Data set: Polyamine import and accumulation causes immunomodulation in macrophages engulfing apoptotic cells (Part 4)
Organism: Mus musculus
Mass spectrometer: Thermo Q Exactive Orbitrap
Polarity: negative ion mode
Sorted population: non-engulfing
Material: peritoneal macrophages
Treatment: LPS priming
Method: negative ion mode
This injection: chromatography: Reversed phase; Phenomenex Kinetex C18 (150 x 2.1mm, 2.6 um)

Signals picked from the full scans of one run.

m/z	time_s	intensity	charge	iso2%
116.024	181	4.7e5	-	-
108.019	182	6.7e5	-	-
65.013	184	6.1e5	-	-
107.035	185	4.9e6	-	-
83.023	185	4.9e6	-	-
91.029	185	5.0e5	-	-
83.024	186	4.2e6	-	-
106.039	187	2.4e7	-	-
107.035	187	5.1e6	-	-
145.051	187	1.6e6	-	-
120.019	187	8.1e5	-	-
93.008	187	7.3e5	-	-
116.024	187	5.2e5	-	-
83.023	188	4.9e6	-	-
107.035	190	5.0e6	-	-
145.051	190	1.5e6	-	-
106.039	190	2.4e7	1	-
83.023	190	5.1e6	-	-
116.024	190	5.3e5	-	-
83.023	191	4.4e6	-	-
106.039	191	2.4e7	-	-
107.035	191	5.1e6	-	-
83.023	191	4.9e6	-	-
106.039	193	2.5e7	-	-
120.019	193	9.3e5	-	-
118.040	193	7.9e5	-	-
116.024	193	5.7e5	-	-
145.051	193	1.7e6	-	-
83.023	194	5.5e6	-	-
108.019	194	7.9e5	-	-
120.019	194	9.7e5	-	-
107.035	197	5.6e6	-	-
107.043	197	1.6e6	-	-
116.024	197	6.0e5	-	-
145.051	197	1.7e6	-	-
120.019	197	1.0e6	-	-
83.024	198	4.8e6	-	-
80.000	198	5.7e5	-	-
106.039	198	2.5e7	-	-
92.024	199	1.2e6	-	-
118.040	200	8.3e5	-	-
116.024	200	7.3e5	-	-
73.015	203	3.8e5	-	-
106.039	203	2.5e7	-	-
107.035	203	5.5e6	-	-
145.051	203	1.7e6	-	-
124.014	203	5.6e5	-	-
83.024	204	4.4e6	-	-
83.023	204	5.0e6	-	-
120.019	205	1.1e6	-	-
116.024	205	6.5e5	-	-
83.023	205	5.0e6	-	-
107.043	207	1.5e6	-	-
108.019	207	7.9e5	-	-
283.264	208	6.9e6	1	2
83.023	208	4.7e6	-	-
65.013	208	8.1e5	-	-
118.040	209	8.0e5	-	-
83.023	209	4.8e6	-	-
107.043	209	1.4e6	-	-
120.019	209	1.3e6	1	-
124.014	209	6.4e5	-	-
147.030	209	3.9e5	-	-
159.030	209	2.8e5	-	-
83.023	210	4.6e6	-	-
107.043	210	1.4e6	-	-
106.039	212	2.3e7	-	-
83.023	212	4.6e6	-	-
107.035	215	5.1e6	-	-
145.051	215	1.6e6	-	-
107.043	215	1.3e6	-	-
117.019	216	5.7e5	-	-
106.039	217	2.7e7	-	-
107.035	217	6.0e6	-	-
130.040	217	9.6e5	-	-
116.024	217	8.0e5	-	-
119.024	217	2.9e5	-	-
83.023	217	5.3e6	-	-
69.008	217	9.6e5	-	-
65.013	217	9.0e5	-	-
66.008	217	5.0e5	-	-
106.039	218	2.5e7	-	-
107.043	219	1.7e6	-	-
93.008	219	1.2e6	1	-
94.003	219	5.1e5	-	-
109.003	219	3.1e5	-	-
104.024	219	2.7e5	-	-
83.023	220	5.3e6	-	-
131.035	220	1.9e6	-	-
145.051	220	1.8e6	1	-
120.019	220	1.3e6	-	-
122.034	220	1.1e6	-	-
100.998	220	1.1e6	-	-
90.008	220	1.0e6	-	-
108.019	220	9.9e5	-	-
134.035	220	8.3e5	-	-
118.003	220	7.6e5	-	-
80.000	220	7.0e5	1	-
124.014	220	6.7e5	-	-
157.051	220	6.1e5	1	4
172.062	220	5.1e5	-	-
107.024	220	4.9e5	-	-
65.997	220	4.6e5	-	-
97.003	220	4.6e5	-	-
132.019	220	3.2e5	1	-
121.998	220	2.9e5	-	-
108.038	220	2.6e5	-	-
107.043	220	1.8e6	-	-
158.046	220	2.8e5	1	-
146.035	222	2.8e5	-	-
141.019	222	2.7e5	1	-
107.035	223	6.0e6	-	-
135.030	223	2.7e5	-	-
134.893	224	6.6e5	-	-
106.039	224	2.9e7	1	-
116.927	224	2.1e7	1	1
83.023	224	7.1e6	1	-
117.927	224	2.4e6	1	-
133.051	224	1.1e6	1	-
114.933	224	1.1e6	-	-
121.050	224	9.3e5	1	-
134.035	224	7.4e5	-	-
163.061	224	5.3e5	1	-
147.066	224	4.1e5	-	-
186.077	224	3.4e5	-	-
149.046	224	3.1e5	1	-
120.055	225	1.1e6	1	4
132.055	225	9.9e5	1	7
118.040	225	8.5e5	-	-
110.034	225	7.0e5	1	-
136.050	225	4.6e5	1	-
136.890	225	4.5e5	-	-
148.050	225	3.8e5	1	6
159.066	225	3.7e5	1	-
171.066	225	3.5e5	1	-
150.066	225	2.8e5	-	-
83.023	225	6.2e6	1	-
88.002	225	3.1e5	-	-
141.015	226	1.9e7	1	1
127.000	226	3.4e6	1	-
158.938	226	1.8e6	-	-
223.019	226	9.2e5	-	-
194.973	226	4.9e5	-	-
115.919	226	3.8e5	-	-
291.007	226	3.0e5	-	-
209.003	226	2.6e5	-	-
123.901	226	5.9e6	1	76
217.002	226	1.7e6	-	-
234.975	226	1.3e6	-	-
214.832	226	1.2e6	-	-
132.866	226	1.1e6	-	-
212.834	226	1.0e6	-	-
134.864	226	9.4e5	-	-
127.896	226	8.6e5	-	-
235.973	226	6.1e5	-	-
236.971	226	5.1e5	-	-
216.830	226	4.4e5	-	-
202.986	226	3.1e5	-	-
136.862	226	2.9e5	-	-
156.990	226	2.8e5	-	-
118.923	227	1.1e6	-	-
169.833	227	1.0e6	-	-
223.797	227	8.1e5	-	-
167.836	227	7.9e5	-	-
119.033	227	5.8e5	1	-
203.868	227	5.1e5	-	-
171.830	227	5.0e5	-	-
221.800	227	5.0e5	-	-
147.945	227	4.8e5	-	-
205.866	227	4.5e5	-	-
89.023	227	4.3e5	-	-
225.795	227	4.3e5	-	-
196.901	227	3.5e5	-	-
114.935	227	6.9e6	1	45
122.968	227	1.5e6	-	-
96.959	227	1.3e6	-	-
160.867	227	1.1e6	-	-
158.870	227	1.1e6	-	-
200.892	227	8.1e5	-	-
276.874	227	7.1e5	-	-
158.911	227	4.7e5	-	-
160.910	227	4.2e5	-	-
162.865	227	3.4e5	-	-
176.948	227	2.6e5	-	-
278.870	227	2.5e5	-	-
134.893	227	3.0e6	-	-
136.890	227	9.8e5	-	-
155.000	227	9.3e5	1	10
198.896	227	5.0e5	-	-
135.893	227	3.4e5	-	-
98.970	228	3.4e5	-	-
238.911	228	2.9e5	-	-
83.023	228	3.5e6	-	-
162.892	229	4.1e5	-	-
160.891	229	2.8e5	-	-
91.029	229	1.7e6	-	-
83.023	230	3.8e6	-	-
109.039	230	1.9e6	-	-
65.013	230	1.3e6	-	-
78.957	230	2.5e5	-	-
83.024	231	3.5e6	-	-
83.023	232	4.3e6	-	-
134.893	232	3.1e6	-	-
109.039	232	2.1e6	-	-
82.028	232	1.3e6	-	-
65.013	232	1.3e6	1	-
106.039	233	6.2e6	-	-
92.024	233	2.1e6	1	-
96.968	233	1.8e6	-	-
105.044	233	4.6e5	-	-
99.005	233	3.2e5	-	-
107.035	233	6.2e5	-	-
176.935	234	3.1e5	-	-
124.050	235	8.9e5	-	-
83.024	235	4.3e6	-	-
136.890	235	1.6e6	-	-
91.029	236	2.3e6	-	-
83.023	237	4.6e6	-	-
109.039	237	2.3e6	-	-
82.028	237	1.5e6	-	-
116.933	237	4.1e5	-	-
134.893	238	4.7e6	-	-
135.893	238	5.6e5	-	-
134.893	239	4.5e6	-	-
109.039	239	2.4e6	1	-
91.029	239	2.3e6	1	-
112.984	239	1.9e6	-	-
94.979	239	1.8e6	-	-
194.905	239	1.3e6	-	-
82.039	239	6.8e5	1	-
123.055	239	6.4e5	1	-
115.005	239	4.1e5	1	34
106.039	239	6.0e6	-	-
83.023	239	4.7e6	-	-
92.024	239	1.9e6	-	-
82.028	239	1.5e6	1	-
83.023	241	4.8e6	-	-
109.039	243	2.4e6	-	-
112.984	243	1.9e6	-	-
82.028	244	1.3e6	-	-
83.023	245	5.0e6	-	-
91.029	245	2.0e6	-	-
103.013	245	1.7e6	-	-
86.023	246	1.2e6	-	-
122.034	246	5.8e5	-	-
143.106	246	4.8e5	-	-
87.007	246	4.6e5	-	-
82.028	247	1.2e6	-	-
68.013	248	1.1e6	-	-
103.013	249	1.6e6	-	-
92.024	249	1.1e6	-	-
74.023	249	5.4e5	-	-
91.029	250	1.4e6	-	-
91.029	253	1.2e6	-	-
68.013	253	9.1e5	-	-
94.979	254	1.4e6	-	-
86.023	254	1.0e6	-	-
115.050	254	4.5e5	-	-
83.023	254	3.7e6	-	-
86.023	256	1.1e6	-	-
91.029	257	8.7e5	-	-
83.023	258	3.2e6	-	-
112.984	258	2.0e6	-	-
117.927	258	4.6e5	-	-
155.000	258	4.4e5	-	-
84.989	258	4.0e5	-	-
83.023	259	3.0e6	-	-
83.023	261	3.1e6	-	-
94.979	262	1.1e6	-	-
103.013	263	1.8e6	-	-
86.023	263	9.2e5	-	-
83.023	264	3.0e6	-	-
116.927	266	3.8e6	-	-
83.023	266	2.9e6	-	-
83.023	267	2.9e6	-	-
112.984	267	1.8e6	-	-
109.039	267	1.0e6	-	-
91.029	271	4.9e5	-	-
103.013	273	1.7e6	-	-
112.984	273	1.6e6	-	-
109.039	273	9.5e5	-	-
86.023	273	8.4e5	-	-
143.106	273	3.3e5	-	-
86.023	276	6.7e5	-	-
112.984	277	1.7e6	-	-
109.039	277	9.7e5	-	-
74.023	277	5.5e5	-	-
155.000	277	3.9e5	-	-
83.023	280	2.5e6	-	-
112.984	282	1.6e6	-	-
94.979	282	1.1e6	-	-
83.023	286	2.5e6	-	-
103.013	286	1.6e6	-	-
112.984	286	1.5e6	-	-
94.979	286	1.1e6	-	-
86.023	287	8.0e5	-	-
117.927	288	4.2e5	-	-
112.984	289	1.4e6	-	-
109.039	289	7.8e5	-	-
68.013	292	6.2e5	-	-
103.013	292	1.6e6	-	-
112.984	293	1.7e6	-	-
94.979	293	1.2e6	-	-
91.029	293	3.2e5	-	-
74.023	295	6.0e5	-	-
